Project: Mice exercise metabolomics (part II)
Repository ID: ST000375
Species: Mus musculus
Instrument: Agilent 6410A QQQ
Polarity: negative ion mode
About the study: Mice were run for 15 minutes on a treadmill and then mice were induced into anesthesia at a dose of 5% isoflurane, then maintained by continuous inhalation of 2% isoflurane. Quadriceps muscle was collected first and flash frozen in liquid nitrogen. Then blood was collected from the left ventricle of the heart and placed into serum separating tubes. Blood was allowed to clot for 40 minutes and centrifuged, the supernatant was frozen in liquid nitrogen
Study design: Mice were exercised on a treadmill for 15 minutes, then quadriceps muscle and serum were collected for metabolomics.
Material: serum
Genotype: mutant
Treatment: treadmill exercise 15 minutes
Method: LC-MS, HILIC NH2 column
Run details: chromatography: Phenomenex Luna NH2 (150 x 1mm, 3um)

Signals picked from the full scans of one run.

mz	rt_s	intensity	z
258.923	1270	4.4e3	1
175.046	1284	8.0e3	-
286.918	1295	1.2e4	-
172.961	1305	1.5e4	-
154.950	1315	7.8e3	1
208.936	1319	1.3e4	-
258.925	1320	5.9e3	-
207.071	1330	4.5e3	-
286.914	1334	1.1e4	-
208.938	1335	1.3e4	-
336.901	1338	5.2e3	-
232.928	1339	1.9e4	-
175.045	1343	8.4e3	-
258.923	1345	6.4e3	-
154.950	1351	8.8e3	-
208.937	1364	1.2e4	-
288.912	1365	4.8e3	-
175.045	1373	9.1e3	-
258.924	1376	7.1e3	-
154.950	1377	9.7e3	-
208.937	1382	1.2e4	1
207.075	1382	4.7e3	1
232.930	1384	1.8e4	-
258.926	1386	6.5e3	-
175.049	1389	8.3e3	-
175.045	1391	9.2e3	1
258.924	1393	7.0e3	-
232.927	1396	1.8e4	-
207.072	1397	5.3e3	-
232.930	1402	1.9e4	-
286.916	1403	1.0e4	-
175.045	1409	8.8e3	-
154.950	1414	1.0e4	-
208.939	1415	1.2e4	-
232.928	1418	1.8e4	-
288.913	1428	5.2e3	-
207.073	1429	5.4e3	-
207.074	1438	6.1e3	-
154.952	1442	1.1e4	-
288.914	1442	5.1e3	-
232.929	1447	1.8e4	-
175.048	1448	9.9e3	-
258.925	1449	7.1e3	-
980.016	1457	4.5e4	-
955.972	1457	1.8e4	1
978.978	1457	6.4e3	-
996.011	1457	4.6e3	-
208.939	1460	1.2e4	-
258.927	1462	7.3e3	-
175.049	1464	9.9e3	-
207.073	1482	5.7e3	-
312.912	1482	4.7e3	-
232.929	1485	1.9e4	-
208.939	1486	1.3e4	-
172.962	1489	2.0e4	-
207.075	1490	6.6e3	-
258.925	1491	8.6e3	-
288.914	1491	4.8e3	-
175.047	1493	1.0e4	-
336.902	1494	6.9e3	-
286.915	1495	1.1e4	-
154.951	1498	1.2e4	-
258.929	1511	7.9e3	-
210.934	1513	5.8e3	-
154.951	1514	1.2e4	-
258.924	1514	8.2e3	-
232.929	1516	1.9e4	-
288.913	1519	5.2e3	-
207.072	1522	6.6e3	-
172.962	1524	2.1e4	-
175.047	1532	1.1e4	-
208.942	1534	1.3e4	-
286.919	1535	1.0e4	-
312.912	1537	4.5e3	-
172.962	1540	2.1e4	-
210.936	1542	6.1e3	-
286.917	1546	1.1e4	-
207.073	1546	7.3e3	1
210.938	1551	5.9e3	-
154.952	1554	1.2e4	-
336.902	1555	7.1e3	-
207.073	1560	6.5e3	-
288.915	1562	5.2e3	-
175.047	1564	1.1e4	-
208.938	1569	1.4e4	-
286.916	1570	1.1e4	-
966.001	1577	6.6e3	-
258.925	1590	8.6e3	-
247.045	1593	4.5e3	-
232.929	1595	1.9e4	-
154.950	1595	1.2e4	-
207.074	1595	6.4e3	-
288.913	1596	5.1e3	-
154.954	1599	1.3e4	-
258.927	1604	8.0e3	-
210.937	1604	6.5e3	-
336.904	1604	5.4e3	-
312.915	1607	4.2e3	-
136.942	1608	4.0e3	-
172.964	1609	2.4e4	-
207.076	1609	9.0e3	-
247.048	1610	5.2e3	-
288.917	1611	5.5e3	-
175.050	1612	1.3e4	-
981.019	1612	1.0e4	-
255.239	1622	8.0e3	1
265.154	1622	7.0e3	-
175.049	1623	1.5e4	1
247.047	1623	7.4e3	1
288.915	1625	5.0e3	1
208.945	1628	1.7e4	-
207.080	1628	9.1e3	1
208.940	1632	1.8e4	-
154.952	1632	8.3e3	-
255.237	1634	5.1e3	-
232.930	1636	1.9e4	-
288.915	1637	6.0e3	-
210.939	1638	7.5e3	-
207.076	1649	1.0e4	-
247.047	1652	7.8e3	-
286.922	1655	1.2e4	1
210.941	1655	7.3e3	-
207.079	1656	9.6e3	-
255.237	1658	5.3e3	1
175.049	1667	1.7e4	-
232.931	1670	1.6e4	-
208.938	1670	1.5e4	-
247.047	1672	7.3e3	-
210.936	1672	6.8e3	-
154.952	1672	5.7e3	-
255.238	1672	5.4e3	-
172.961	1675	1.0e4	-
172.965	1681	1.0e4	-
247.049	1684	8.1e3	-
208.941	1688	1.4e4	-
255.241	1691	5.3e3	1
210.936	1703	6.2e3	-
286.917	1705	9.6e3	-
255.237	1711	6.0e3	-
232.928	1729	1.3e4	-
207.074	1729	1.2e4	-
210.936	1729	6.0e3	-
208.939	1730	1.2e4	-
255.238	1739	5.8e3	1
247.045	1740	8.2e3	-
248.977	1742	4.2e3	-
208.938	1751	1.2e4	-
255.239	1759	5.8e3	-
175.050	1763	1.7e4	-
247.045	1768	9.6e3	-
175.050	1775	1.7e4	1
249.039	1776	4.2e3	-
249.042	1780	4.5e3	-
255.236	1790	6.2e3	1
172.961	1793	7.7e3	-
175.047	1795	1.9e4	-
286.915	1795	7.2e3	-
210.935	1828	5.2e3	-
207.073	1839	1.2e4	-
210.935	1850	5.0e3	-
172.961	1867	6.4e3	-
247.044	1871	1.1e4	-
255.236	1872	5.6e3	-
210.935	1876	5.1e3	-
249.040	1889	4.9e3	-
248.976	1891	6.5e3	-
175.046	1892	1.8e4	-
249.036	1902	4.8e3	-
208.937	1904	1.1e4	-
172.960	1912	6.6e3	-
286.914	1912	6.1e3	-
175.046	1914	1.8e4	-
247.044	1945	1.1e4	1
207.072	1946	1.2e4	-
232.927	1951	8.5e3	-
955.972	1965	2.7e4	-
996.011	1965	1.1e4	1
957.970	1965	9.1e3	1
978.978	1965	7.6e3	-
805.987	1965	4.6e3	-
119.035	1965	4.5e3	-
208.938	1968	1.0e4	-
175.045	1980	1.8e4	-
207.071	1983	1.2e4	-
255.235	1983	6.7e3	-
956.975	1983	5.1e3	-
248.975	1986	6.5e3	-
208.937	1994	1.0e4	-
980.017	1999	4.7e4	1
255.244	2002	5.9e3	1
175.054	2003	1.7e4	1
208.945	2003	9.5e3	1
232.935	2005	7.3e3	-
247.052	2006	1.3e4	-
207.080	2006	1.2e4	-
210.942	2006	4.2e3	-
210.936	2012	4.5e3	-
248.975	2034	6.4e3	-
207.074	2041	1.2e4	-
